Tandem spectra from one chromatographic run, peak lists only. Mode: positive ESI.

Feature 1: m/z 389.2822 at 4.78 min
145.106   342
147.121   245
157.106   227
159.122   353
197.135   213
259.173   360
335.239   222
353.251   690
354.253   243
371.258   999

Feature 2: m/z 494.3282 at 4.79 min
180.107   173
186.153   186
204.069   223
245.157   230
258.190   235
287.168   384
312.199   999
313.189   326
330.209   500
376.216   276

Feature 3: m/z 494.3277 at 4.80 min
180.107   534
204.069   999
245.157   318
258.189   261
287.167   300
312.198   844
313.186   356
330.209   552
331.084   494
376.214   199

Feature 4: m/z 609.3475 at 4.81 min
124.080   47
164.075   40
180.106   999
181.109   108
182.085   50
287.142   41
303.174   300
304.178   62
484.247   87

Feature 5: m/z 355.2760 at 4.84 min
105.075   711
107.090   742
119.090   718
133.106   918
145.106   948
147.121   587
157.106   595
159.121   999
199.152   521
213.167   959

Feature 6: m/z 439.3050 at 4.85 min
85.034   627
103.080   113
123.049   939
131.075   539
144.108   185
163.079   108
249.189   242
277.183   999
278.188   208
379.212   199

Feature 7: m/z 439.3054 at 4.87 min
85.034   244
103.080   233
123.049   427
131.075   999
132.079   68
231.117   104
249.188   121
277.184   362
278.186   57
379.212   76

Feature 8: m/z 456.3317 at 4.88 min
103.081   108
117.096   42
131.075   589
132.077   50
156.083   51
389.253   999
454.333   100

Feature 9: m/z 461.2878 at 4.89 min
389.253   999
390.257   235

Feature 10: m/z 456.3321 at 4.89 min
103.080   103
131.075   537
132.079   43
389.254   999
454.329   71

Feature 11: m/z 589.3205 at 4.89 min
299.143   129
346.193   74
348.210   176
392.200   107
406.214   162
421.239   177
464.220   999
465.226   939
466.234   700
467.238   171

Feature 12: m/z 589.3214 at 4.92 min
299.142   232
348.209   80
392.200   50
406.213   83
421.238   82
464.220   405
465.227   377
466.235   999
467.239   225

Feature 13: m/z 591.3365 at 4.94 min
299.142   271
343.168   91
348.209   77
406.215   93
421.238   86
464.220   390
465.227   360
466.235   999
467.238   289
589.304   129

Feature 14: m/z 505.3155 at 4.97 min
433.280   999
434.284   245
435.283   45

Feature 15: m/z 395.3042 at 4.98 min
147.085   365
151.079   387
163.081   507
175.079   347
245.194   534
273.189   509
330.246   878
359.271   999
360.258   434
377.282   844

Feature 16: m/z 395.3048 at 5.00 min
147.084   714
151.079   500
163.080   552
175.079   470
245.193   636
273.187   568
330.246   999
359.272   928
360.258   548
377.283   983

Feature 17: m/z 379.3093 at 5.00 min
72.087   472
95.090   299
109.106   302
154.091   233
227.183   233
245.193   308
344.262   744
361.287   646
362.271   999
363.273   239

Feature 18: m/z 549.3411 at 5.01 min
145.106   71
177.057   88
381.316   218
399.329   101
430.306   166
455.314   90
477.304   999
478.308   282
479.315   72
547.359   329

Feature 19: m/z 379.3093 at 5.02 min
72.087   628
81.075   452
95.090   534
119.089   356
147.085   559
175.080   382
245.195   517
344.261   973
361.289   779
362.274   999

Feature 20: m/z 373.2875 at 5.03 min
133.106   232
135.121   203
145.105   236
147.121   310
159.121   515
161.137   343
173.137   240
199.152   208
228.051   999
355.265   935

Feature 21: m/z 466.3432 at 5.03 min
110.076   979
156.081   999
228.053   187
355.266   601
356.272   225
411.224   192
420.325   491
429.233   424
447.244   992
448.245   218

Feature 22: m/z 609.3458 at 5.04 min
148.080   391
150.096   118
166.090   999
167.093   82
168.105   315
180.106   119
273.163   249
275.178   123
291.173   375
293.189   277

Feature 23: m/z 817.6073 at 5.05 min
159.121   51
337.255   107
355.266   999
356.269   274
373.276   643
374.279   186

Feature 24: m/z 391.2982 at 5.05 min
133.106   197
135.121   225
147.121   329
159.121   554
161.137   328
173.136   218
199.152   175
337.255   200
355.266   999
356.269   270

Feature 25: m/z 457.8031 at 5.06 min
121.107   173
149.100   333
157.106   144
159.123   135
173.136   142
389.252   999
409.180   127
445.208   119
447.246   141
448.252   111

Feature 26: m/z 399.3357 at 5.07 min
70.071   316
95.091   303
109.107   233
135.121   205
231.214   255
316.265   376
334.277   718
363.303   999
364.289   434
381.315   461

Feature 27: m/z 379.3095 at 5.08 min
147.085   443
151.080   286
161.100   227
163.079   378
175.079   360
175.116   250
245.193   407
273.188   414
344.261   999
361.287   969

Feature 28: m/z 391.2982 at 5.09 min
133.106   210
135.121   211
145.105   185
147.121   310
159.121   526
161.137   304
173.137   222
337.255   434
355.265   999
356.268   235

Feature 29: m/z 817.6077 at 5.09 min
159.121   52
337.255   129
355.265   999
356.269   274
373.276   620
374.279   183
391.286   43

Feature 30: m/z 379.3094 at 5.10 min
147.085   502
151.080   310
161.100   240
163.080   438
175.079   387
175.116   255
245.193   396
273.188   412
344.261   999
361.288   971

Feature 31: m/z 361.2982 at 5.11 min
109.107   337
147.085   557
151.080   401
161.101   356
163.079   453
175.081   496
245.193   499
255.179   300
273.187   352
344.260   999

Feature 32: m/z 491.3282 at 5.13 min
84.086   273
128.075   229
130.091   339
183.190   246
255.174   696
327.198   339
404.232   211
405.239   287
473.304   999
474.306   316

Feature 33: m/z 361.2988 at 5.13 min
147.084   843
151.079   464
161.100   378
163.079   571
175.078   539
175.116   458
245.194   436
273.188   422
324.294   469
344.262   999

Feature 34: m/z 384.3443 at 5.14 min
72.087   171
93.075   48
95.090   56
133.106   56
147.120   47
330.282   63
348.292   999
349.296   313
365.319   439
366.321   144

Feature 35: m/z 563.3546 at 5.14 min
85.033   108
121.105   107
126.026   358
144.107   157
277.218   364
379.247   88
437.342   186
438.323   999
439.326   265
561.340   181

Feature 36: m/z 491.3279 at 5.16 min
84.086   298
128.075   286
130.091   474
183.189   319
255.174   857
327.198   308
404.232   239
405.241   276
473.302   999
474.307   364

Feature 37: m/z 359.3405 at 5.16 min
72.087   91
95.091   81
109.106   51
306.284   99
324.292   999
325.296   168
341.319   437
342.314   84

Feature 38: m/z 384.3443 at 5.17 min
72.087   147
95.091   114
119.091   97
121.106   75
133.105   93
135.120   79
348.292   999
349.294   302
365.320   464
366.322   164

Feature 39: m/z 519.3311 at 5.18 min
197.112   45
215.121   65
328.206   67
447.295   999
448.297   229

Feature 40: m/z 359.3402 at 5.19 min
72.089   93
95.089   89
109.106   119
145.106   70
147.120   96
159.122   79
324.293   999
325.296   181
341.321   350
342.308   82

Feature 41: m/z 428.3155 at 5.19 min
85.034   836
121.106   453
133.106   328
135.122   364
137.101   486
145.106   319
147.121   538
159.121   313
213.168   365
249.188   999

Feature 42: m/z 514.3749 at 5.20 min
103.081   129
117.095   81
131.075   961
132.078   59
175.138   44
189.117   72
259.185   44
415.220   56
447.294   999
512.273   171

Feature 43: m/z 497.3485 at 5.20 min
103.080   207
117.096   71
126.026   89
131.075   999
132.078   84
149.101   409
189.132   141
203.147   72
339.271   102
464.285   206

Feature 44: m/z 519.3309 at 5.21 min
447.295   999
448.298   250

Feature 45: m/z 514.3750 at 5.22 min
103.080   211
112.116   116
131.075   928
132.078   66
146.101   66
189.116   75
259.184   425
260.188   75
287.179   173
447.295   999

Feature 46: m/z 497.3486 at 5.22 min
85.070   41
103.080   211
117.096   74
131.075   999
132.078   85
135.119   45
149.100   515
175.115   56
189.131   179
464.282   48

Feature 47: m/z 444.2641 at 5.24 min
122.065   206
124.080   309
138.096   999
139.099   108
140.111   303
207.153   158
251.178   439
252.181   81
253.194   96
279.173   75

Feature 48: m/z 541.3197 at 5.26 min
116.075   189
120.085   159
138.096   552
207.153   136
235.147   96
251.179   999
252.182   186
263.142   187
279.174   494
426.241   271

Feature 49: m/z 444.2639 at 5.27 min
122.064   193
124.080   287
138.096   999
139.099   93
140.111   300
207.153   159
235.147   57
251.179   432
253.195   109
279.174   76

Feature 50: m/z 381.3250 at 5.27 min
72.087   329
93.075   352
133.106   305
229.198   305
344.262   319
346.279   999
348.290   303
361.288   360
363.303   542
379.249   342

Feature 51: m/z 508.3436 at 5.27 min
118.091   521
245.158   498
258.191   280
287.167   619
312.198   999
327.198   250
330.208   423
344.225   384
390.228   358
505.343   257

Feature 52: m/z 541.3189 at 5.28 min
116.077   299
120.085   190
131.074   363
138.096   585
227.107   205
251.180   999
252.181   245
279.173   514
331.082   145
426.242   257

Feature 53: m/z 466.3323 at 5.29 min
85.034   532
123.049   999
124.052   83
137.065   59
144.106   146
163.080   78
277.220   258
305.214   941
306.218   211
407.245   212

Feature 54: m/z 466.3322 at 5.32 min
85.034   507
123.048   999
124.052   88
144.106   138
163.079   78
277.220   226
278.222   53
305.214   844
306.217   195
407.246   182

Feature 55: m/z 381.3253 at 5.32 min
135.085   165
151.080   602
163.080   477
247.210   185
275.204   439
292.231   352
346.277   999
347.279   237
363.303   949
364.306   176

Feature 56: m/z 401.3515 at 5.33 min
121.106   161
135.123   135
233.230   127
318.285   174
335.189   145
336.294   999
337.298   135
365.318   390
366.305   261
383.330   303

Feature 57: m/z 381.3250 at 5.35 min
135.085   182
151.080   592
163.079   567
247.209   185
257.194   183
275.204   384
292.230   299
346.277   999
347.280   222
363.303   832

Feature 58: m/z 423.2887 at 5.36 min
95.092   354
130.070   883
133.105   361
145.107   487
147.122   393
159.121   363
168.105   375
341.250   828
351.236   389
405.266   999

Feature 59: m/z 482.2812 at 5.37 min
86.101   196
158.101   330
169.139   212
176.111   886
188.147   344
241.159   253
289.195   653
317.183   252
335.193   999
353.202   707

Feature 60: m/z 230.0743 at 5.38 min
128.068   618
129.071   67
144.062   72
145.069   336
155.059   158
161.045   608
171.029   209
189.041   999
212.055   110
215.044   566

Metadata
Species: Mus musculus
Acquired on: impact
Infection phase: post
Extract: 50% methanol
Time: day 28 post-infection
Method: LC-MS C18 positive ESI, maXis Impact
Material: feces
Treatment: Trypanosoma cruzi infection (CL+Luc)
Health: Chagas disease (infected)
Latitude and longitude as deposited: 32.84 N, 117.26 W
